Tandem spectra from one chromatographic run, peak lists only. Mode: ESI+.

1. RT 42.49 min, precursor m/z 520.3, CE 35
184.1 430
185.1 22
502.4 999
503.4 221

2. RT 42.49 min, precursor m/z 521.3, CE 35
184.1 335
185.1 33
502.4 999
503.5 237
504.5 37

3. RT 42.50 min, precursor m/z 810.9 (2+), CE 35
308.2 30
456.3 25
657.7 21
666.2 197
667.2 32
671.4 27
679.9 411
680.6 339
681.5 28
688.7 21
722.5 89
723.2 145
727.6 72
728.4 42
736.7 999
737.6 200
788.2 171
789.3 24
793.3 97
794.1 55
994.4 51
1065.5 75
1066.7 46
1164.6 233
1165.6 151
1166.8 41
1221.7 81
1222.7 81

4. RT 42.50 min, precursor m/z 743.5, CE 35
261.3 29
306.3 62
317.4 35
335.4 43
373.4 60
391.2 49
467.2 72
479.6 38
489.3 30
571.5 999
572.6 84
597.6 42
598.5 116
599.4 128
600.6 231
601.6 274
602.5 99
607.6 43
608.5 27
609.1 59
628.9 36
629.6 173
630.6 101
631.5 55
671.1 42
693.7 102
724.2 76
725.3 55

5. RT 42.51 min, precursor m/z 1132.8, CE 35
665.4 42
1083.7 22
1101.4 999
1102.3 28

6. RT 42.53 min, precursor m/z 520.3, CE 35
184.1 409
502.4 999
503.5 195

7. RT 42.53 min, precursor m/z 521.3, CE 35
184.1 415
185.1 22
502.4 999
503.4 236
504.5 47

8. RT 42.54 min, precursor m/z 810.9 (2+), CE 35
308.3 27
439.3 22
665.9 124
666.8 88
671.4 25
679.9 377
680.6 308
681.5 34
722.7 200
723.6 25
727.9 39
736.6 999
737.6 169
780.3 24
788.2 148
789.2 30
792.9 35
793.7 96
994.5 40
1065.6 68
1066.5 66
1164.6 184
1165.7 107
1166.7 52
1221.6 93
1222.7 47

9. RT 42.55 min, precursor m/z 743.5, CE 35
296.4 56
308.1 52
311.2 56
312.3 28
317.0 52
335.3 47
349.3 26
415.2 42
511.6 28
539.3 26
554.7 67
571.5 999
572.6 91
598.2 36
599.5 161
600.6 127
601.5 327
602.4 46
607.6 43
608.5 26
613.4 32
629.7 76
669.8 28
684.4 37
685.1 45
693.9 130
706.6 37
725.4 192

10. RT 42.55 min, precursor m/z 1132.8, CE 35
665.4 40
892.7 24
1043.6 73
1101.5 999
1102.5 30

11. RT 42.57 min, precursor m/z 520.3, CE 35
184.1 436
502.4 999
503.4 258

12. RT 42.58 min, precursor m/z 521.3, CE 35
184.2 393
185.2 24
502.4 999
503.4 255
504.5 49

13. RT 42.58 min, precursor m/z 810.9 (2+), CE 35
456.3 22
538.4 27
609.4 21
666.1 203
667.2 42
680.1 653
681.1 104
722.5 97
723.1 85
727.9 58
736.7 999
737.5 203
738.1 52
780.3 34
788.3 189
789.1 51
792.8 51
793.7 83
994.5 60
995.6 33
1065.5 87
1066.7 40
1164.6 190
1165.6 114
1166.8 40
1221.7 86
1222.6 57
1223.6 30

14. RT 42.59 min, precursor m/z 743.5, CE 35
266.8 21
307.6 32
308.5 26
311.3 21
335.3 139
373.3 38
415.2 27
497.5 31
512.4 38
571.6 999
598.5 69
599.4 148
600.4 73
601.5 292
602.6 62
607.2 43
609.2 25
629.5 100
630.8 67
655.4 86
656.2 85
680.8 46
683.9 26
694.3 83
724.4 47
725.4 186
728.7 24

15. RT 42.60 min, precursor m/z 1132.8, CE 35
665.4 30
1043.6 43
1101.5 999
1102.5 22

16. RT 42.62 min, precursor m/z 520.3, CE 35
184.2 463
502.5 999
503.5 276

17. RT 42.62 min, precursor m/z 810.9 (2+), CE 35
308.3 59
555.3 36
658.1 44
665.9 152
666.7 160
679.8 775
680.6 761
681.6 69
722.5 215
723.5 76
727.9 136
728.6 36
736.4 980
737.1 999
738.0 44
788.1 286
789.0 63
792.7 44
793.6 88
994.6 69
995.7 39
1065.6 176
1066.6 86
1164.6 333
1165.7 180
1166.7 69
1221.6 143
1222.6 80

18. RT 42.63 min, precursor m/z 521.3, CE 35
184.2 398
185.2 27
502.4 999
503.4 234
504.3 34

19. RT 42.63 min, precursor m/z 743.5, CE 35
211.3 34
243.3 59
311.6 61
317.3 23
335.3 74
353.3 22
503.2 22
540.7 24
571.5 999
583.9 32
598.7 68
599.9 85
600.5 83
601.7 179
602.6 103
603.5 31
607.4 59
608.5 35
609.3 47
629.5 49
630.3 82
680.4 94
684.5 26
693.8 141
707.1 30
722.5 23
723.6 38
725.3 177

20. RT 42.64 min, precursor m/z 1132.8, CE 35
665.3 26
1043.5 46
1083.4 24
1101.5 999
1102.6 31

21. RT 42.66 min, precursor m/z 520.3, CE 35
184.1 418
502.4 999
503.5 239

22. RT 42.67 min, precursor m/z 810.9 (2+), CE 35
308.3 39
538.3 22
666.1 132
667.1 53
671.5 31
680.1 579
681.1 108
722.4 42
723.1 118
727.7 33
736.7 999
737.6 164
779.6 22
787.9 103
788.7 105
793.3 74
794.0 35
794.6 27
994.5 36
1065.6 85
1066.7 54
1164.6 171
1165.6 104
1166.7 24
1221.7 58
1222.6 50
1223.6 25

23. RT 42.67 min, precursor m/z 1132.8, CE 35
665.5 36
1043.4 38
1101.5 999
1102.5 30

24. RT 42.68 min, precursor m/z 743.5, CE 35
311.3 30
335.4 42
351.1 35
373.5 46
391.2 41
415.0 67
448.4 40
497.7 26
571.5 999
572.6 40
599.1 128
599.8 60
600.6 101
601.6 201
602.6 60
603.6 23
607.4 49
629.6 83
630.7 80
655.9 45
684.4 89
685.1 57
693.9 91
695.6 24
707.2 34
712.4 31
723.3 27
725.2 186

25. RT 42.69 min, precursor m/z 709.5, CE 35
243.5 22
488.5 21
577.7 27
595.6 477
596.5 413
597.5 999
598.6 207
614.8 30

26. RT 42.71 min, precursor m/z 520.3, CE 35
184.1 388
185.2 25
502.4 999
503.5 279

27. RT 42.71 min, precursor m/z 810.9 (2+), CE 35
308.3 21
538.5 25
657.7 24
666.1 187
667.1 35
680.1 622
681.0 126
681.7 28
722.3 91
723.1 76
727.8 65
728.6 34
736.7 999
737.6 185
788.2 149
789.0 28
793.2 98
794.0 51
994.4 42
995.7 22
1065.5 78
1066.5 46
1164.6 185
1165.6 107
1166.6 56
1221.7 90
1222.7 49
1223.9 48

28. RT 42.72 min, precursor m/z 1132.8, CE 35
1043.6 59
1083.6 35
1101.5 999
1102.5 49

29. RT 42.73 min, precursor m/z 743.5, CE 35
335.2 51
353.2 38
372.7 25
497.6 27
518.4 25
525.7 29
527.5 35
571.5 999
572.4 48
576.3 40
598.8 95
599.9 165
601.2 238
601.9 245
602.6 80
607.3 45
608.3 56
627.9 58
629.7 67
631.7 42
646.9 51
656.3 75
684.8 28
693.5 36
722.5 49
724.9 64
725.6 101
728.8 54

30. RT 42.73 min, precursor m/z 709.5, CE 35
317.3 65
521.7 29
595.6 508
596.7 412
597.6 999
598.7 191
691.2 25

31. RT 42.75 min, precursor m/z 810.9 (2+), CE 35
308.3 25
666.2 136
667.0 61
679.8 349
680.5 393
681.4 40
722.8 201
723.5 34
724.1 22
727.8 47
728.8 33
736.6 999
737.5 274
788.2 154
792.8 55
793.7 67
994.6 50
1065.6 54
1066.6 58
1164.6 176
1165.6 141
1166.8 26
1221.7 122
1222.6 47
1223.7 23

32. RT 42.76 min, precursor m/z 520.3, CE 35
184.2 380
185.3 25
502.4 999
503.5 196

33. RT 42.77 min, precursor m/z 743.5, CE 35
243.5 44
308.6 22
318.3 60
335.4 53
373.5 63
404.3 33
571.6 999
598.4 39
599.6 67
600.8 107
601.7 75
602.9 168
603.7 27
605.8 30
607.4 49
629.8 96
630.8 89
631.8 30
645.5 46
647.1 25
655.6 76
656.3 22
693.7 264
694.5 25
711.4 37
724.7 147
725.4 65
728.3 49

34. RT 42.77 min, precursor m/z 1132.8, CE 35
665.5 40
1043.5 44
1083.7 23
1101.5 999
1102.5 27

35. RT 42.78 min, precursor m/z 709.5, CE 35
317.3 43
577.7 25
595.5 546
596.5 314
597.5 999
598.5 224
691.4 23

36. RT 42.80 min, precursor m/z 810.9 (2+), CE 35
308.3 30
666.1 192
667.0 52
679.8 328
680.5 399
681.7 33
722.7 150
723.7 44
728.1 46
736.6 999
737.6 222
738.6 28
780.2 26
788.1 143
788.9 45
793.2 46
794.3 56
994.5 38
995.5 32
1065.5 80
1066.7 70
1067.6 28
1164.6 199
1165.7 121
1166.8 43
1221.6 89
1222.6 61
1223.7 29

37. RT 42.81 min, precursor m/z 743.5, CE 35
211.4 40
241.4 20
311.3 32
317.4 36
323.2 22
335.3 31
373.3 41
374.6 20
515.6 23
571.5 999
592.2 29
598.4 26
599.5 96
600.8 97
601.5 299
602.3 97
608.4 33
629.4 71
630.6 39
631.5 60
650.0 36
656.2 189
693.7 144
723.9 52
725.3 136

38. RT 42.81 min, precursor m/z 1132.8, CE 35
665.5 26
1043.5 42
1101.5 999

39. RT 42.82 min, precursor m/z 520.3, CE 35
184.1 468
502.4 999
503.4 199

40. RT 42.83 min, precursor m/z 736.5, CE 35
595.5 999
596.6 317

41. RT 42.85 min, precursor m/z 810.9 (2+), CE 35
308.2 33
555.4 22
666.1 144
667.2 35
680.1 560
681.1 90
722.7 144
723.9 32
727.7 49
728.6 24
736.7 999
737.7 167
788.1 144
789.1 37
792.7 30
793.5 53
994.5 34
995.6 23
1065.6 72
1066.7 41
1164.7 166
1165.6 100
1166.7 43
1221.6 82
1222.8 52
1223.7 28

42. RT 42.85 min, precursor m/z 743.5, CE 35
308.3 45
311.5 35
317.5 48
335.2 98
415.1 28
531.5 51
561.4 38
571.6 999
574.6 31
598.7 133
599.6 149
600.6 123
601.5 289
602.6 156
606.9 29
608.7 40
609.5 41
613.7 30
629.6 145
630.7 60
631.6 25
645.5 55
655.6 174
684.5 77
693.4 76
694.5 158
707.4 26
725.3 213

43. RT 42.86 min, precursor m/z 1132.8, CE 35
665.3 44
1043.5 60
1101.4 999
1102.3 29

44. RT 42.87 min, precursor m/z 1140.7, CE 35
915.8 20
1010.5 53
1011.7 32
1053.7 33
1054.6 28
1081.7 999
1082.7 581
1083.7 168
1084.7 49
1121.7 272
1122.7 246
1123.7 93
1124.7 40

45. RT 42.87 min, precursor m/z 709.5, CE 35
317.4 50
561.7 22
577.5 21
595.6 487
596.6 505
597.6 999
598.6 218
613.7 28
692.4 25

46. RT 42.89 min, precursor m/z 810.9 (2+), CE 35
308.4 23
421.4 22
666.0 106
666.6 129
671.3 24
679.8 357
680.5 219
681.2 104
722.7 142
723.5 24
727.6 46
736.7 999
737.6 144
787.9 68
788.7 96
793.0 37
793.7 40
794.4 22
994.5 43
995.7 25
1065.6 77
1066.6 30
1136.8 23
1164.6 134
1165.6 88
1166.6 30
1221.7 89
1222.8 63

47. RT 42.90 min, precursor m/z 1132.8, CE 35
1043.5 84
1101.5 999
1102.7 35

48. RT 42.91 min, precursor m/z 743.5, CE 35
311.1 44
317.3 41
335.3 113
336.3 60
465.1 55
510.6 33
571.5 999
572.5 67
579.7 83
581.4 74
597.7 34
598.6 118
599.5 232
600.4 184
601.6 432
602.7 176
603.6 86
607.3 42
609.3 60
610.4 45
629.5 36
630.8 34
631.7 41
655.7 70
693.7 79
694.8 40
725.2 263
728.1 112

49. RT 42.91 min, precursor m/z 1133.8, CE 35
1043.5 32
1083.6 23
1101.5 999
1102.5 464

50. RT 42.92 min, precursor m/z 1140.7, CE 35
1010.8 41
1011.7 27
1053.7 28
1054.8 30
1081.6 999
1082.7 679
1083.7 270
1084.8 72
1111.8 23
1121.7 429
1122.7 297
1123.7 109

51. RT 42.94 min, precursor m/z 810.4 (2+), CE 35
308.3 37
666.1 147
667.1 55
680.2 666
681.0 90
681.6 25
722.4 112
723.2 154
727.8 49
728.5 21
736.7 999
737.6 222
788.1 139
789.0 41
789.7 20
793.2 61
793.9 50
994.5 55
995.7 25
1065.6 74
1066.5 53
1164.6 208
1165.7 110
1166.7 38
1221.7 91
1222.7 55
1223.7 24

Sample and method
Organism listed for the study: Solanum melongena
Acquired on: LTQ-FT (Thermo Fisher Scientific)
Sample: cultivar: Senryounigou; tissue: flesh of fruit; organism: Solanum melongena
Project: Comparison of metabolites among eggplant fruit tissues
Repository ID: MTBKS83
